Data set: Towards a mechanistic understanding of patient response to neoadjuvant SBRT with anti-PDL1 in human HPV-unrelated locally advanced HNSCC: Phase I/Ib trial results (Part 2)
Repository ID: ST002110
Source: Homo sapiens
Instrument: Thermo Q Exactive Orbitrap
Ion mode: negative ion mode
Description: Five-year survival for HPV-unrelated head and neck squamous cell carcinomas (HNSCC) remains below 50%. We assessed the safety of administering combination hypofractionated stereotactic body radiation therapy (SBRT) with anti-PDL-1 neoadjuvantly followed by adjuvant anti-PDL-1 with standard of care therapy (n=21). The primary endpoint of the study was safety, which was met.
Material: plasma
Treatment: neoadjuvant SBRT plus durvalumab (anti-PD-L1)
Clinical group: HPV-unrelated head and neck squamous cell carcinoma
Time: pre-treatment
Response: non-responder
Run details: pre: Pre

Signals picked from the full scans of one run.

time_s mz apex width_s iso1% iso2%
53 99.055 8.8e3 2 - -
53 95.984 7.6e3 4 - -
54 90.934 1.8e4 7 - -
54 351.997 9.9e3 16 - -
55 159.893 3.5e4 57 - -
55 344.005 2.1e4 20 - -
55 156.920 1.6e4 14 - -
55 132.922 1.5e4 2 - -
55 349.005 1.3e4 12 - -
55 197.053 1.2e4 10 - -
55 385.956 1.0e4 10 - -
55 289.995 1.0e4 24 - -
55 98.965 7.7e3 3 - -
55 239.077 7.2e3 6 - -
55 226.830 2.5e4 13 - -
55 188.905 2.1e4 10 - -
55 117.003 1.5e4 11 - -
55 180.957 6.8e3 3 - -
55 194.876 6.7e3 3 - -
56 91.029 1.8e5 3 - -
56 135.893 7.0e4 15 - -
56 162.892 5.0e4 56 - -
56 160.892 4.1e4 50 - -
56 132.899 3.3e4 17 - -
56 164.894 2.2e4 48 - -
56 146.045 1.6e4 13 - -
56 105.959 1.2e4 10 - -
56 132.981 1.2e4 16 - -
56 74.992 9.3e3 10 - -
56 131.070 3.6e4 13 - -
56 137.891 2.3e4 16 - -
56 161.893 2.1e4 56 - -
56 76.968 1.4e4 50 - -
56 161.011 1.2e4 16 - -
56 187.108 1.1e4 5 - -
56 156.942 8.9e3 3 - -
56 115.002 7.3e3 26 - -
57 119.060 7.2e3 9 - -
57 76.011 5.4e3 5 - -
58 131.035 1.4e4 8 - -
58 129.018 8.5e3 32 - -
59 144.019 6.7e3 28 - -
59 130.013 4.7e3 5 - -
60 79.016 5.2e3 4 - -
61 66.008 4.2e4 40 - -
61 148.014 5.0e3 4 - -
61 124.998 1.0e4 23 - -
62 84.008 1.0e5 53 - -
62 83.000 1.3e4 45 - -
62 159.040 6.8e3 42 - -
62 156.894 3.1e4 58 - -
62 162.030 8.8e3 20 - -
62 96.027 6.5e3 43 - -
63 146.996 6.5e3 21 - -
63 96.976 6.4e3 9 - -
63 116.042 5.0e3 7 - -
63 142.040 5.0e3 4 - -
63 187.009 6.7e4 24 - -
63 162.967 3.7e4 14 - -
63 132.922 1.4e4 6 - -
63 102.987 1.2e4 20 - -
63 95.979 1.2e4 18 - -
63 189.006 1.1e4 31 - -
63 85.998 1.1e4 33 - -
63 152.938 1.0e4 21 - -
63 151.061 9.1e3 43 - -
63 173.056 7.6e3 4 - -
63 205.072 7.3e3 4 - -
63 138.889 7.2e3 5 - -
63 222.976 6.9e3 31 - -
63 143.034 6.4e3 8 - -
63 240.981 6.0e3 14 - -
63 114.988 5.9e3 5 - -
63 117.044 5.8e3 2 - -
63 183.102 5.6e3 5 - -
63 132.944 5.5e3 10 - -
63 130.956 4.9e3 5 - -
63 139.039 4.6e3 8 - -
64 191.107 7.0e4 10 - -
64 144.998 3.1e4 29 - -
64 257.079 1.8e4 10 - -
64 200.836 1.1e4 49 - -
64 144.011 6.6e3 6 - -
64 142.061 6.3e3 21 - -
64 125.023 5.3e3 8 - -
64 107.011 1.5e4 15 - -
64 106.003 7.0e3 15 - -
64 151.025 6.0e3 4 - -
65 90.008 6.8e4 13 - -
65 124.014 5.4e4 25 - -
65 97.003 4.9e4 25 - -
65 99.990 4.4e4 12 - -
65 80.000 4.0e4 6 - -
65 109.003 2.1e4 34 - -
65 147.030 1.5e4 26 - -
65 121.998 1.4e4 15 - -
65 107.995 1.2e4 18 - -
65 82.016 1.2e4 16 - -
65 121.003 1.1e4 24 - -
65 159.030 9.0e3 44 - -
65 123.030 9.0e3 34 - -
65 93.008 6.2e4 43 - -
65 120.019 4.0e4 42 - -
65 295.807 3.7e4 54 - -
65 138.030 3.2e4 51 - -
65 235.097 2.2e4 9 - -
65 118.003 2.1e4 20 - -
65 145.051 2.1e4 37 - -
65 134.972 1.9e4 13 - -
65 132.019 1.3e4 19 - -
65 180.041 7.2e3 46 - -
65 145.014 6.1e3 4 - -
66 94.003 2.9e4 42 - -
66 203.022 7.5e3 26 - -
66 123.038 7.3e3 49 - -
66 162.967 3.6e4 12 - -
66 165.041 1.5e4 22 - -
66 192.110 1.0e4 10 - -
66 149.034 9.3e3 50 - -
66 190.099 7.6e3 10 - -
67 182.056 1.1e4 47 - -
67 134.071 6.3e3 10 - -
67 86.006 4.2e3 4 - -
67 79.016 6.1e3 8 - -
68 176.969 5.8e3 6 - -
68 76.011 5.0e3 2 - -
68 83.995 4.5e3 4 - -
69 148.050 5.4e4 22 - -
69 123.019 3.6e4 54 - -
69 119.024 3.1e4 54 - -
69 126.030 2.9e4 52 - -
69 168.040 1.1e4 42 - -
69 130.956 6.6e3 5 - -
69 177.041 6.5e3 43 - -
69 101.974 5.9e3 5 - -
69 196.905 5.7e3 4 - -
69 199.097 5.2e3 8 - -
69 172.993 1.0e5 19 - -
69 201.025 4.9e4 41 - -
69 130.982 3.6e4 31 - -
70 140.001 4.7e3 3 - -
70 192.077 5.5e3 3 - -
71 176.046 7.1e3 43 - -
71 140.070 5.9e3 17 - -
71 142.040 5.9e3 6 - -
71 146.071 5.6e3 5 - -
71 139.039 5.6e3 5 - -
71 149.054 5.4e3 3 - -
71 114.029 9.7e3 47 - -
71 147.019 5.0e3 6 - -
72 154.025 8.1e3 46 - -
72 134.046 4.4e3 4 - -
72 131.035 1.6e4 13 - -
72 167.045 7.4e3 43 - -
72 145.014 6.8e3 3 - -
72 130.013 6.8e3 38 - -
72 127.995 5.7e3 7 - -
73 65.997 4.0e4 54 - -
73 150.030 2.1e4 53 - -
73 136.014 1.7e4 52 - -
73 204.063 1.7e4 19 - -
73 112.003 1.7e4 52 - -
73 208.960 1.6e4 37 - -
73 140.034 1.2e4 52 - -
73 131.045 1.1e4 56 - -
73 194.056 8.6e3 19 - -
73 80.024 8.2e3 47 - -
73 104.010 7.9e3 37 - -
73 248.033 6.7e3 11 - -
73 158.938 5.8e3 5 - -
73 246.074 5.7e3 15 - -
73 105.029 5.3e3 10 - -
73 151.014 5.3e3 17 - -
73 134.023 4.1e3 5 - -
73 107.024 1.2e5 53 5 -
73 125.034 9.2e4 53 5 -
73 108.019 9.2e4 53 - -
73 111.019 8.4e4 53 - -
73 88.002 5.2e4 47 - -
73 115.014 2.7e4 54 - -
73 141.029 2.6e4 51 - -
73 155.045 2.3e4 53 - -
73 143.045 2.1e4 53 - -
73 99.924 1.9e4 56 - -
73 84.019 1.8e4 53 - -
73 112.998 1.7e4 54 - -
73 142.025 1.0e4 46 - -
73 196.061 8.5e3 14 - -
73 210.900 7.1e3 31 - -
73 233.012 6.8e3 3 - -
73 187.013 5.3e3 5 - -
73 116.042 4.5e3 4 - -
74 138.889 5.9e3 8 - -
74 131.059 5.7e3 10 - -
74 167.056 5.6e3 5 - -
74 66.016 7.2e3 47 - -
74 173.117 4.9e3 10 - -
75 197.042 2.5e4 16 - -
75 230.012 1.7e4 5 - -
75 344.999 1.2e4 10 - -
